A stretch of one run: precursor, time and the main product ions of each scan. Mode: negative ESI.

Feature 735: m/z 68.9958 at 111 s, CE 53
51.251 100
57.170 77

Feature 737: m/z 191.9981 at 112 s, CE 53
79.007 6
80.966 100
82.954 5
91.989 12
91.994 7
92.999 8
114.057 7

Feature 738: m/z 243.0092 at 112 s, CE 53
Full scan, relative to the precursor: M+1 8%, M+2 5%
61.076 48
74.710 47
91.993 100
172.234 55
215.030 72

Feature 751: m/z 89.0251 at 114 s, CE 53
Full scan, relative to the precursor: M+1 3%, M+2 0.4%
71.014 2
80.077 1
87.009 2
89.025 100

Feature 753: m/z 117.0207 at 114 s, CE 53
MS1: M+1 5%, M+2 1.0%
56.022 1
73.030 35
74.033 100
100.013 12

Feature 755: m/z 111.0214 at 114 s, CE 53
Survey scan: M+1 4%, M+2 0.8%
68.014 2
79.957 2
91.991 4
103.950 2
111.021 100

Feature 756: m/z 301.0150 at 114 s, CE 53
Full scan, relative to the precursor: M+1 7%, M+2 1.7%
68.993 3
68.996 16
73.030 100
75.932 2
91.889 2
95.946 2
99.010 7
117.021 54
211.132 2
237.078 3

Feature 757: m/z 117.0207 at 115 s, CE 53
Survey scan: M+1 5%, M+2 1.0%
73.030 100
74.033 4
75.034 78
91.991 4
101.014 13

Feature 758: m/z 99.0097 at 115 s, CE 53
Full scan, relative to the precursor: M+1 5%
55.019 19
57.976 21
71.014 16
80.005 16
91.992 44
92.120 18
93.877 16
99.010 100

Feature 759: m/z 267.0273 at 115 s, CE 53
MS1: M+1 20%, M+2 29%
55.023 32
69.035 68
73.936 49
80.107 37
82.996 40
83.014 79
85.030 100
91.993 53

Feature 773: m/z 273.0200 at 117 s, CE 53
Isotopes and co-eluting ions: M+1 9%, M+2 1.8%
68.996 100
89.025 27
101.029 4
112.987 24
194.001 4
241.126 4

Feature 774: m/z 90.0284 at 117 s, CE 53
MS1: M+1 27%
51.360 7
74.498 8
86.800 9
90.028 100

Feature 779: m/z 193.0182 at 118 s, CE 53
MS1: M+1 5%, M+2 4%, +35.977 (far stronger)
79.958 20
80.966 100
91.993 11
100.004 9
193.018 19

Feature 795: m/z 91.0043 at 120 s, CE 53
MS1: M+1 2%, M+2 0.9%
56.768 82
60.937 83
61.068 100
67.665 92
69.969 100
77.403 92
77.617 93

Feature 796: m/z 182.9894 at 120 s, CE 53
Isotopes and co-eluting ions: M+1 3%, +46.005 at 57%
68.996 100
112.987 26

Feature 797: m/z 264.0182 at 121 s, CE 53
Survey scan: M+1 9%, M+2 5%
57.976 100

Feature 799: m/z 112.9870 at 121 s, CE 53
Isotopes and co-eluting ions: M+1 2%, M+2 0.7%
68.996 100
72.994 1
91.991 1
112.987 3

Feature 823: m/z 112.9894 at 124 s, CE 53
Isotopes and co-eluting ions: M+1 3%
68.996 100
72.993 4
75.104 1
91.989 2
91.994 1
112.988 4

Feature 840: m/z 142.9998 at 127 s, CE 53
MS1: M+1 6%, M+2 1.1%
59.014 57
66.946 35
71.014 96
87.009 100
91.990 74
99.927 75
115.005 61
115.922 68
127.005 53

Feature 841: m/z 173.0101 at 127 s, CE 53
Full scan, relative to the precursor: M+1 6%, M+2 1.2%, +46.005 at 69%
54.007 31
71.014 51
91.088 26
91.991 34
112.990 29
113.993 30
144.004 100

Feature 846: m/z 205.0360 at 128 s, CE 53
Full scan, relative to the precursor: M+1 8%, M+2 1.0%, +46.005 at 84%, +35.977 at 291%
53.133 48
55.715 46
56.153 51
61.255 54
87.367 60
91.990 100
108.157 55
162.244 58
174.509 68

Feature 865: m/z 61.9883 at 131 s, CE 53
61.988 100

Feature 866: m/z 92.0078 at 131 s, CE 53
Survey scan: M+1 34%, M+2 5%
57.529 84
65.838 100

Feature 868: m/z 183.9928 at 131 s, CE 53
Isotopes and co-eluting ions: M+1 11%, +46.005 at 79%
59.005 4
68.996 100
69.999 62
91.990 6
112.987 9
113.990 24

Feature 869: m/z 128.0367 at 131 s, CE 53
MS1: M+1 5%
55.794 14
61.804 17
71.872 17
111.372 14
128.037 100

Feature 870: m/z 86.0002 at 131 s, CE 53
62.995 7
68.888 6
77.055 7
86.000 100

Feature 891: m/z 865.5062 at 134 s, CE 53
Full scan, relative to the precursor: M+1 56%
78.960 100
79.900 10
91.990 20
100.958 12
538.636 13
649.580 16
865.511 94

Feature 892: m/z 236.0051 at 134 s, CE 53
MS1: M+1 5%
61.988 100
91.585 12
91.992 22
94.831 11
114.210 13
119.530 10
138.199 13
161.954 13

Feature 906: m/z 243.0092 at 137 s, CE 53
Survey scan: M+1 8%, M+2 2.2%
52.860 65
57.357 83
58.357 68
59.014 100
71.014 92
100.141 84
102.568 76
107.690 99
110.775 75
223.650 77

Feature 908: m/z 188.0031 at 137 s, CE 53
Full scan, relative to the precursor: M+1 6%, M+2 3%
62.934 4
79.958 100
107.039 30
108.047 97
188.003 24

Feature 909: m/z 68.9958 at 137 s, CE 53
51.169 100

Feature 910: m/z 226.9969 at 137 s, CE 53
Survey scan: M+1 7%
71.014 100
91.992 63
99.010 45
112.989 80
176.060 51

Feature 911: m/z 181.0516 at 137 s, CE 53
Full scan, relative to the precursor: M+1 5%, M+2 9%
54.942 31
72.994 42
91.992 58
134.039 96
135.047 100
163.041 50
181.052 64

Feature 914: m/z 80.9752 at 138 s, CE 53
54.635 87
63.625 100
64.075 89

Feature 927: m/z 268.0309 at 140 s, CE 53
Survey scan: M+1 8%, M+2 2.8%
61.988 100
83.619 3
102.847 2
119.961 3

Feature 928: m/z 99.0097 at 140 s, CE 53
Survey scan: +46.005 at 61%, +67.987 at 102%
51.869 46
54.078 56
59.254 48
61.836 57
91.992 100

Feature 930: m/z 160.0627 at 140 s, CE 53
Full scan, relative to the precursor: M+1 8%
56.986 5
58.969 5
74.025 100
91.990 13
98.026 27
116.037 10

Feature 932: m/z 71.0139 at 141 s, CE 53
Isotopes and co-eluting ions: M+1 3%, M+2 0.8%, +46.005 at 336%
52.496 8
71.014 100

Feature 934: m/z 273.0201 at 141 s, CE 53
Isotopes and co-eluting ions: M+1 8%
68.996 100
89.025 37
91.989 48
112.987 31
218.759 9
260.745 10

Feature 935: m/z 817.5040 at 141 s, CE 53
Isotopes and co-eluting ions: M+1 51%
59.014 9
64.068 7
78.959 100
91.992 7
279.233 19
284.858 6
353.766 6
458.221 7
716.758 7
817.507 81

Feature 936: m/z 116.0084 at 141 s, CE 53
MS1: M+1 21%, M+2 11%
54.704 40
72.017 61
74.025 100
81.766 48
99.363 52
107.910 43
111.480 45

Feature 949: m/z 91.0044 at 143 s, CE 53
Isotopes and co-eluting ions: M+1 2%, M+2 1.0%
50.949 100
61.688 96

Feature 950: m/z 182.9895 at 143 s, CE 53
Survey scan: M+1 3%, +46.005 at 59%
68.996 100
112.987 26

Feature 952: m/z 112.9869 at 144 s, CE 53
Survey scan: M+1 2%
68.996 100
91.992 2
112.987 4

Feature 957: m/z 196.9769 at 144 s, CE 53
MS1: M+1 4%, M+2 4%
59.014 46
60.017 29
64.942 15
79.958 45
80.966 100
81.966 18
91.992 21
96.961 60
100.013 50
179.969 54

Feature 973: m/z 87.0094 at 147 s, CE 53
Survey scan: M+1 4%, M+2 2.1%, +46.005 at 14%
58.529 18
63.144 14
72.203 15
87.009 100

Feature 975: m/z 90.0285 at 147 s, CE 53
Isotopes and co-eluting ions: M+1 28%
50.663 11
56.073 11
57.380 11
71.301 12
84.958 12
90.029 100

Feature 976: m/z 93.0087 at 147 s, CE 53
50.156 18
54.290 20
59.388 21
65.015 74
66.751 24
67.341 20
81.938 24
90.241 25
93.010 100

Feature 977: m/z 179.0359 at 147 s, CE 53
79.958 23
80.966 100
83.037 5
85.926 6
86.006 6
134.039 20
135.047 48
179.038 14

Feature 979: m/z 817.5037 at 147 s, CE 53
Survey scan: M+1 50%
78.959 100
91.988 63
91.995 45
151.969 27
256.136 22
780.275 34

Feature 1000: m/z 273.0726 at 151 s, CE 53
68.996 100
70.988 9
81.946 9
89.025 24
91.989 25
91.994 23
95.033 11
112.987 18

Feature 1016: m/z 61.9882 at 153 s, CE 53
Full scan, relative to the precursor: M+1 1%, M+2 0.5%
61.988 100

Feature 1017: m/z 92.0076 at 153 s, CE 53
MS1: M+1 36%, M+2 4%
50.629 91
75.146 100

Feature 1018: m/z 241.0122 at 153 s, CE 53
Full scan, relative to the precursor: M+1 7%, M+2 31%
59.014 57
71.014 63
91.992 92
112.990 100
143.000 53
215.158 50

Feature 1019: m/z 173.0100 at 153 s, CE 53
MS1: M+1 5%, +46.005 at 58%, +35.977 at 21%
67.074 37
71.014 32
91.989 100
91.994 53
97.982 35
165.836 38

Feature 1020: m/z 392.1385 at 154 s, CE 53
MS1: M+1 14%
79.958 100
80.966 5
91.991 6
124.009 62
180.914 3
348.151 7

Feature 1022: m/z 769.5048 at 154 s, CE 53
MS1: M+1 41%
78.960 100
91.989 24
91.993 22
111.106 21
202.151 20
279.233 63
717.544 24
769.512 97

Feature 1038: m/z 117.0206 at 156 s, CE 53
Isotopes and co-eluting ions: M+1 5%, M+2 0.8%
73.030 100
91.990 1
99.010 8
99.927 4
117.021 21

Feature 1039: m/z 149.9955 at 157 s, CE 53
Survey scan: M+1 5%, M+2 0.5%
75.069 19
90.094 25
106.006 42
149.996 100

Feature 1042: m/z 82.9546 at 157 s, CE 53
50.964 1
66.959 17
82.955 100

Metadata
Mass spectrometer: Thermo Q Exactive Orbitrap
Study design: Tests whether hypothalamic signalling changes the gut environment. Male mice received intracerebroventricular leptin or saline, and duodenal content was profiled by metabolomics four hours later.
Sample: run type: pooled QC; sample source: Quality Control; treatment group: Quality Control; chromatography: HILIC; Merck SeQuant ZIC-HILIC (150 x 2.1 mm, 5 µm); material: Duodenum
Study: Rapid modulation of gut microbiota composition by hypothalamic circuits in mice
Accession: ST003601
